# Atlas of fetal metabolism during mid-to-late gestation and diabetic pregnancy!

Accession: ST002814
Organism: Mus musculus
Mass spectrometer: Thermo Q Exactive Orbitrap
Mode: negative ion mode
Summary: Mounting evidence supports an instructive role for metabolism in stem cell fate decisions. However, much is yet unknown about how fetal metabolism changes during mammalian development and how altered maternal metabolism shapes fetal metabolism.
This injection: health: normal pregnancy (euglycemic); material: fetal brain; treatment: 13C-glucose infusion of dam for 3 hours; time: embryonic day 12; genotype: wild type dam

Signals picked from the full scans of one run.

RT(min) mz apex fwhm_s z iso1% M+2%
1.40 885.5471 3.0e6 15 1 53 20
1.40 883.5321 2.4e6 15 1 54 -
1.40 834.5271 1.8e6 15 1 50 -
1.40 810.5274 9.6e5 15 1 53 25
1.40 857.5167 8.3e5 15 1 51 27
1.40 747.5161 6.7e5 15 - - -
1.40 760.5130 5.9e5 15 1 45 77
1.40 786.5286 5.5e5 15 1 54 52
1.40 806.4960 4.1e5 15 1 45 -
1.40 838.5582 4.0e5 12 1 40 -
1.40 808.5108 3.4e5 18 1 60 -
1.40 832.5114 3.2e5 15 1 73 -
1.40 758.4960 2.8e5 15 - - -
1.45 485.2810 3.9e7 20 1 34 5
1.45 547.2813 1.3e7 20 1 34 7
1.45 653.2997 1.2e6 20 1 40 9
1.45 764.5200 7.7e5 12 - - -
1.45 748.5249 7.2e5 20 1 46 -
1.45 746.5114 3.9e5 29 - - -
1.45 722.5115 3.9e5 26 1 42 -
1.45 738.5064 3.2e5 17 1 53 -
1.45 772.5261 3.0e5 17 1 76 -
1.45 892.5685 2.5e5 23 1 42 -
1.49 325.1833 6.7e6 23 1 21 5
1.49 697.2894 5.7e6 20 1 37 9
1.49 339.1988 2.9e6 23 1 21 5
1.49 842.5532 1.2e6 32 1 50 -
1.49 790.5214 8.9e5 29 1 50 -
1.49 868.5684 6.2e5 35 1 55 -
1.49 866.5530 4.8e5 26 1 48 -
1.49 816.5374 4.7e5 29 1 51 -
1.49 313.0779 3.7e5 23 - - -
1.49 77.4779 2.7e5 17 - - -
1.54 255.2322 1.2e8 20 1 18 1
1.54 283.2634 1.0e8 26 1 20 2
1.54 311.1679 7.0e6 20 1 17 4
1.54 792.5377 3.7e6 34 1 45 19
1.54 281.2483 3.7e6 20 1 22 -
1.54 820.5688 2.7e6 38 1 42 16
1.54 818.5534 2.1e6 37 1 52 -
1.54 297.1521 1.8e6 20 1 17 -
1.54 280.1352 1.1e6 17 - - -
1.54 327.2318 1.1e6 20 1 20 -
1.54 269.2482 1.0e6 23 1 19 -
1.54 303.2323 1.0e6 20 1 22 -
1.54 384.3109 9.5e5 26 1 23 -
1.54 308.2951 7.4e5 26 1 26 -
1.54 265.1475 7.2e5 20 - - -
1.54 844.5673 6.9e5 37 1 51 -
1.54 766.5206 6.6e5 32 1 50 -
1.54 279.2326 6.6e5 20 - - -
1.54 227.2926 5.5e5 14 - - -
1.54 321.1730 5.3e5 17 1 18 -
1.54 870.5841 5.3e5 37 1 46 23
1.54 280.2338 4.1e5 35 - - -
1.54 280.2978 3.5e5 38 - - -
1.54 293.1782 3.0e5 20 - - -
1.54 840.5370 2.9e5 29 1 51 -
1.58 227.2008 6.8e7 17 1 14 1
1.58 447.1330 3.5e6 17 1 22 -
1.58 357.3000 3.5e6 29 1 27 4
1.58 199.1692 2.3e6 17 1 18 -
1.58 324.2533 1.8e6 26 1 23 -
1.58 297.2427 1.5e6 17 1 22 -
1.58 449.1491 1.5e6 20 1 24 -
1.58 253.2167 1.1e6 17 1 13 59
1.58 241.2164 1.1e6 20 1 22 -
1.58 401.2897 1.1e6 20 1 23 -
1.58 280.2767 1.1e6 26 - - -
1.58 269.2116 1.0e6 17 1 21 -
1.58 329.2685 9.7e5 26 1 27 16
1.58 846.5844 7.0e5 44 1 64 -
1.58 280.2845 6.5e5 26 - - -
1.58 248.0795 6.3e5 14 2 18 -
1.58 135.0433 6.3e5 8 - - -
1.58 400.3055 6.3e5 26 1 29 -
1.58 213.1849 5.6e5 14 - - -
1.58 299.2582 5.3e5 20 1 21 -
1.58 298.2378 4.9e5 17 - - -
1.58 281.1415 4.7e5 26 - - -
1.58 280.1992 4.7e5 17 - - -
1.58 271.2269 4.5e5 20 - - -
1.58 356.2798 3.5e5 26 1 32 -
1.58 255.2786 3.1e5 29 - - -
1.58 280.2890 3.1e5 32 - - -
1.58 371.2791 2.7e5 20 - - -
1.58 197.1534 2.6e5 12 - - -
1.63 280.2638 2.6e8 26 1 20 2
1.63 278.2483 2.7e7 23 1 19 7
1.63 296.2586 1.1e7 20 1 18 2
1.63 254.2482 7.9e6 26 1 18 1
1.63 205.1586 6.4e6 20 1 13 -
1.63 282.2794 4.0e6 29 1 21 4
1.63 342.2638 3.8e6 23 1 22 3
1.63 171.1377 3.2e6 18 1 13 -
1.63 292.2275 1.4e6 23 1 30 -
1.63 385.1646 1.1e6 18 1 17 -
1.63 310.2382 9.0e5 23 1 21 -
1.63 385.1776 9.0e5 23 1 27 15
1.63 239.0589 7.7e5 26 - - -
1.63 70.0660 6.1e5 26 - - -
1.63 185.1535 5.9e5 15 - - -
1.63 340.2479 4.8e5 23 1 21 -
1.63 326.2688 4.5e5 26 - - -
1.63 339.2276 4.2e5 20 - - -
1.63 355.1671 4.2e5 20 1 17 -
1.63 269.1392 3.5e5 20 - - -
1.63 316.2402 3.5e5 20 - - -
1.63 323.2692 2.9e5 20 - - -
1.63 373.2587 2.8e5 20 - - -
1.63 253.1443 2.7e5 15 - - -
1.63 281.3193 2.6e5 26 - - -
1.63 393.2766 2.5e5 32 - - -
1.68 157.1220 4.6e6 15 1 10 -
1.68 294.2429 3.3e6 20 1 21 -
1.68 265.1074 9.0e5 20 1 15 -
1.68 276.2327 8.5e5 23 1 21 -
1.68 280.3091 7.1e5 20 - - -
1.68 314.2695 5.5e5 23 - - -
1.68 226.2167 5.0e5 20 1 18 -
1.68 280.3252 4.6e5 18 - - -
1.68 255.1887 4.1e5 26 1 21 -
1.68 283.2131 3.3e5 32 1 27 -
1.68 211.1328 2.9e5 15 - - -
1.73 417.1543 3.0e6 20 1 26 4
1.73 280.2145 1.2e6 26 1 19 -
1.73 165.0395 7.0e5 35 - - -
1.73 312.2537 6.1e5 20 1 24 -
1.73 155.1063 5.7e5 15 - - -
1.73 401.1593 5.6e5 20 1 27 -
1.73 500.2766 5.4e5 20 1 25 -
1.73 582.3396 4.3e5 20 1 23 -
1.73 452.2769 3.9e5 18 1 27 -
1.73 198.1852 3.7e5 18 - - -
1.73 478.2922 3.2e5 23 - - -
1.73 341.2430 2.5e5 20 - - -
1.73 720.8954 2.5e5 26 2 75 -
1.73 480.3084 2.5e5 26 - - -
1.78 143.1063 1.9e7 15 1 8 -
1.78 163.0751 1.9e6 14 1 9 -
1.78 280.3168 1.0e6 29 - - -
1.78 328.2484 9.3e5 17 1 21 -
1.78 233.0758 6.0e5 12 - - -
1.78 242.1754 4.4e5 11 - - -
1.78 141.0906 4.1e5 14 - - -
1.78 280.3304 3.0e5 29 - - -
1.78 436.2818 2.6e5 23 - - -
1.83 556.3237 2.0e6 20 1 28 7
1.83 202.0532 1.6e6 14 - - -
1.83 148.9511 8.1e5 17 - - -
1.83 584.3552 5.8e5 26 1 29 -
1.83 170.1173 4.7e5 24 - - -
1.83 232.0679 4.2e5 11 - - -
1.83 431.1336 3.3e5 17 1 27 -
1.83 465.1431 2.7e5 14 - - -
1.88 129.0906 2.9e6 11 - - -
1.88 313.1184 3.3e5 12 - - -
1.88 239.1756 3.1e5 11 - - -
1.92 601.3259 1.1e6 12 1 27 -
1.92 300.1594 5.4e5 12 - - -
1.92 188.0375 5.0e5 9 - - -
1.92 164.9767 3.9e5 12 - - -
1.92 171.1014 2.7e5 15 - - -
1.97 115.0750 2.1e7 12 - - -
1.97 199.1440 1.1e7 9 1 11 -
1.97 129.0542 9.5e6 12 - - -
1.97 135.0437 8.9e6 12 1 8 -
1.97 190.1436 1.9e6 9 1 9 -
1.97 202.1073 1.3e6 9 - - -
1.97 254.1155 1.1e6 12 - - -
1.97 159.1012 4.3e5 12 - - -
1.97 172.0966 3.9e5 9 - - -
1.97 157.0856 3.7e5 12 - - -
1.97 200.1280 2.8e5 12 - - -
2.08 169.0969 8.7e5 47 1 9 -
2.13 101.0593 1.0e6 54 1 6 -
2.13 103.0386 8.4e5 22 1 5 -
2.13 190.0531 4.2e5 35 1 8 8
2.13 186.1123 3.0e5 54 1 11 -
2.18 148.9995 2.0e6 19 1 3 -
2.18 115.0386 4.8e5 32 1 5 -
2.18 179.0102 3.0e5 22 - - -
2.18 91.0206 2.5e5 25 - - -
2.28 121.0280 6.1e7 12 1 8 -
2.34 120.9920 7.3e5 13 1 7 -
2.34 121.0133 7.1e5 22 1 8 -
2.34 121.0624 5.7e5 9 1 8 -
2.34 134.0457 5.7e5 38 - - -
2.34 121.0326 3.7e5 35 - - -
2.34 121.0232 3.6e5 16 - - -
2.34 121.0411 3.1e5 16 - - -
2.34 121.0316 2.8e5 35 - - -
2.39 117.0542 5.1e5 45 1 5 -
2.39 121.0238 3.8e5 35 - - -
2.44 121.0635 6.0e5 13 1 8 -
2.50 120.9938 3.8e5 23 - - -
2.50 130.9297 3.3e5 22 - - -
2.50 125.0341 3.2e5 39 - - -
2.60 121.0143 3.8e5 22 - - -
2.60 121.0623 3.1e5 22 - - -
2.66 194.0116 5.0e5 35 1 7 5
2.76 166.0530 3.0e6 29 - - -
2.76 120.9924 4.4e5 35 - - -
2.82 87.0437 5.2e5 48 1 5 4
3.03 103.0386 2.3e6 16 - - -
3.08 204.0654 3.0e5 32 1 12 -
3.24 437.2127 3.1e5 32 1 23 3
3.29 218.1024 5.9e6 51 1 9 1
3.34 111.0186 2.1e6 29 1 9 2
3.34 87.0073 7.9e5 35 1 11 -
3.61 189.0028 1.0e6 32 1 7 1
3.61 130.0495 7.0e5 41 1 7 4
3.61 117.0179 6.6e5 29 1 5 -
3.61 379.0143 4.8e5 19 1 13 4
3.61 161.0077 2.9e5 29 1 5 -
3.66 356.0283 8.9e5 22 1 14 13
3.72 166.0166 6.2e6 38 1 7 11
3.72 134.0457 4.0e5 38 1 7 -
3.77 89.0229 1.6e6 22 - - -
3.82 92.0330 1.3e6 10 - - -
3.82 90.0262 6.0e5 10 - - -
3.88 181.0493 1.1e6 32 1 10 -
3.88 112.0501 2.6e5 39 - - -
3.93 160.0601 9.3e5 42 1 7 -
3.93 196.0272 5.1e5 35 1 7 5
3.93 178.0166 4.5e5 32 1 6 -
3.93 89.0194 3.1e5 29 1 12 28
3.98 164.0703 5.2e6 23 1 8 -
4.04 90.0262 1.2e7 16 1 0 3
4.04 166.0529 3.1e6 67 - - -
4.04 89.0134 1.1e6 22 1 12 8
4.04 89.0314 8.4e5 10 1 12 67
4.04 410.0861 3.5e5 22 1 32 20
4.04 89.0175 2.7e5 19 1 14 11
4.09 89.0229 9.7e7 16 1 0 8
4.09 92.0329 2.5e7 16 1 0 1
4.09 187.0406 3.2e6 26 1 23 15
4.09 190.0507 1.6e6 26 1 12 6
4.09 186.0442 7.8e5 26 - - -
4.09 189.0541 3.4e5 26 1 12 56
4.14 90.0263 1.2e7 23 1 0 2
4.14 111.0185 1.2e6 64 - - -
4.14 89.0001 1.1e6 29 - - -
4.14 89.0200 7.4e5 26 1 12 12
4.14 89.0338 2.8e5 20 1 12 20
4.14 92.0423 2.8e5 23 - - -
4.14 243.0613 2.6e5 32 1 18 9
4.14 288.9851 2.6e5 29 1 8 -
4.20 89.0320 1.0e6 19 1 3 56
4.20 89.0264 5.2e5 13 1 5 108
4.20 92.0100 3.7e5 16 - - -
4.25 92.0330 2.1e7 19 1 0 1
4.25 135.0648 5.1e5 32 1 5 -
4.31 89.0260 4.9e5 29 - - -
4.31 89.0015 4.8e5 32 - - -
4.36 89.0229 8.2e7 19 - - -
4.36 94.9791 2.2e6 162 - - -
4.36 135.0298 8.9e5 35 1 8 -
4.36 116.0338 2.8e5 63 1 10 -
4.42 152.0009 1.2e7 19 1 3 4
4.42 89.0459 6.3e5 33 - - -
4.42 396.0705 5.9e5 17 1 25 7
4.47 130.0859 8.1e6 35 1 6 -
4.47 193.0705 1.1e6 29 1 8 -
4.53 128.0339 2.3e6 35 1 10 -
4.53 306.0570 4.6e5 16 1 20 8
4.53 217.0818 2.7e5 35 1 20 19
4.58 146.9645 2.8e5 16 - - -
4.58 160.0965 2.6e5 35 - - -
4.63 103.0134 4.0e5 29 - - -
4.68 173.0078 6.6e5 31 1 6 -
4.74 155.0085 2.0e6 25 - - -
4.74 156.0118 5.2e5 31 - - -
4.74 157.0151 2.7e5 28 - - -
4.74 202.1073 2.5e5 34 - - -
4.79 187.0711 4.0e5 31 1 9 4
4.84 144.0288 2.5e6 28 1 6 3
4.89 178.0708 1.6e6 28 1 6 1
4.89 126.0182 1.1e6 25 1 7 2
4.89 116.0703 1.1e6 28 1 5 -
4.94 146.0445 9.0e6 25 1 6 53
5.04 189.0392 4.4e5 22 1 7 -
5.10 203.0815 2.7e6 25 1 11 -
5.10 124.9900 1.7e6 22 1 2 4
5.20 199.0365 1.2e7 25 1 5 1
5.20 129.0179 2.2e6 13 - - -
5.25 391.0637 5.4e5 22 1 12 3
5.25 373.0017 4.9e5 25 1 13 5
5.36 383.0457 5.4e5 19 1 16 3
5.36 85.0280 2.5e5 38 - - -
5.41 191.0185 1.3e7 32 1 7 1
5.41 129.0179 5.5e6 29 1 5 1
5.41 242.0774 6.9e5 26 1 12 2
5.41 294.9925 6.0e5 48 1 5 3
5.41 372.9696 4.4e5 32 1 15 7
5.46 94.9791 2.3e6 35 - - -
5.46 163.0599 1.2e6 26 1 6 -
5.46 173.0555 3.6e5 45 1 10 5
5.46 146.0808 2.9e5 26 1 7 -
5.52 376.1173 4.4e5 29 1 16 4
5.52 152.9944 2.7e5 26 - - -
5.57 116.0703 5.4e6 23 1 5 -
5.57 243.0614 1.5e6 26 1 10 1
5.73 179.0548 2.6e5 29 1 8 -
5.79 105.0179 3.9e5 23 - - -
5.79 132.0288 2.7e5 39 1 9 -
5.84 172.9566 5.3e5 51 - - -
5.84 254.0332 3.7e5 22 1 7 -
5.89 212.0223 2.8e5 19 - - -
5.89 226.0380 2.5e5 26 1 7 -
5.94 114.0546 8.6e6 29 1 6 2
5.94 270.0647 1.1e6 20 - - -
5.94 202.0474 3.6e5 20 1 10 -
5.94 354.0308 2.8e5 16 1 13 7
5.94 383.1215 2.8e5 13 1 22 -
5.94 391.1534 2.5e5 20 1 18 -
6.00 180.0654 3.4e6 22 1 9 -
6.00 334.9905 2.5e5 16 1 12 -
6.05 151.0597 3.6e5 22 1 7 -
6.05 139.0418 2.9e5 22 - - -
6.11 135.0284 1.1e7 19 - - -
6.11 164.0373 6.5e5 16 - - -
6.16 163.0235 2.8e6 13 1 6 1
6.16 362.1018 4.2e5 22 1 14 -
6.21 287.0514 2.5e6 19 1 12 3
6.21 94.9792 2.3e6 25 - - -
6.21 133.0128 9.9e5 38 1 4 24
6.21 103.0022 6.7e5 25 1 4 -
6.21 111.0185 3.3e5 22 - - -
6.26 222.0974 3.4e6 22 1 8 1
6.26 101.0230 2.0e6 25 1 4 -
6.26 173.0918 1.2e6 19 1 7 -
6.26 383.1131 8.2e5 22 1 17 3
6.26 220.1180 4.5e5 22 1 10 -
6.32 94.9791 2.4e6 13 - - -
6.32 134.9864 2.8e5 13 - - -
6.32 158.1173 2.7e5 22 1 9 -
6.37 135.0284 3.1e7 22 1 5 1
6.37 279.0521 2.0e6 16 1 10 2
6.37 245.0423 1.4e6 22 1 8 -
6.37 278.0558 5.2e5 16 1 10 37
6.37 211.0002 4.9e5 22 1 7 5
6.37 327.0559 4.9e5 22 1 13 -
6.43 167.0197 1.1e6 26 1 6 -
6.43 271.0664 5.2e5 16 1 9 -
6.43 303.0574 4.6e5 16 1 11 -
6.43 102.0546 3.5e5 26 - - -
6.43 135.0114 2.5e5 26 - - -
6.48 308.9943 2.7e5 26 - - -
6.48 134.9870 2.5e5 13 - - -
6.53 96.9683 7.7e6 32 1 1 39
6.53 165.0391 1.3e6 26 1 5 -
6.53 270.9453 5.4e5 32 1 7 102
6.53 196.0734 4.9e5 19 - - -
6.53 80.9154 4.5e5 25 - - -
6.53 272.0536 4.2e5 22 1 10 35
6.53 78.9174 4.1e5 25 - - -
6.53 216.9529 3.0e5 16 - - -
6.53 214.9549 2.9e5 16 - - -
6.53 174.0395 2.6e5 35 - - -
6.59 320.0912 1.3e6 19 1 14 3
6.59 197.8068 7.4e5 19 - - -
6.59 246.0564 5.3e5 25 1 7 35
6.59 195.8097 5.3e5 19 - - -
6.59 162.8377 5.0e5 16 - - -
6.59 160.8406 4.9e5 16 - - -
6.59 173.0078 4.0e5 88 1 6 -
6.59 199.8038 3.5e5 19 - - -
6.59 179.0548 2.9e5 22 - - -
6.59 189.0029 2.7e5 25 - - -
6.59 208.9847 2.7e5 53 - - -
6.59 215.0317 2.5e5 19 1 14 33
6.64 226.9955 3.0e6 35 1 6 34
6.64 145.0128 2.3e6 25 1 5 -
6.64 254.8812 5.2e5 25 - - -
6.64 252.8833 5.0e5 25 - - -
6.64 226.0115 2.5e5 38 1 8 39
6.69 299.9918 2.8e5 16 - - -
6.74 242.0331 1.6e7 19 1 6 4
6.74 161.0078 2.9e5 29 - - -
6.74 273.9749 2.5e5 12 1 19 -
6.74 308.0979 2.5e5 19 1 14 -
6.80 192.0502 2.2e6 19 1 8 3
6.80 208.9335 1.3e6 29 - - -
6.80 217.0474 6.8e5 22 1 10 34
6.80 210.9305 5.2e5 29 - - -
6.80 288.1194 3.9e5 22 1 18 9
6.80 176.0083 2.6e5 12 - - -
6.80 181.0706 2.5e5 22 - - -
6.85 195.0498 1.5e7 19 1 7 1
6.85 118.0496 8.4e6 19 1 4 -
6.85 157.0353 9.2e5 16 - - -
6.85 292.0155 2.4e5 16 - - -
6.90 166.0530 1.7e6 19 - - -
6.90 275.0534 8.5e5 16 1 10 36
6.90 299.0239 3.1e5 19 - - -
6.90 115.0022 2.6e5 38 - - -
6.95 271.0033 7.3e5 28 - - -
6.95 297.9718 5.1e5 13 - - -
6.95 282.0507 2.5e5 16 - - -
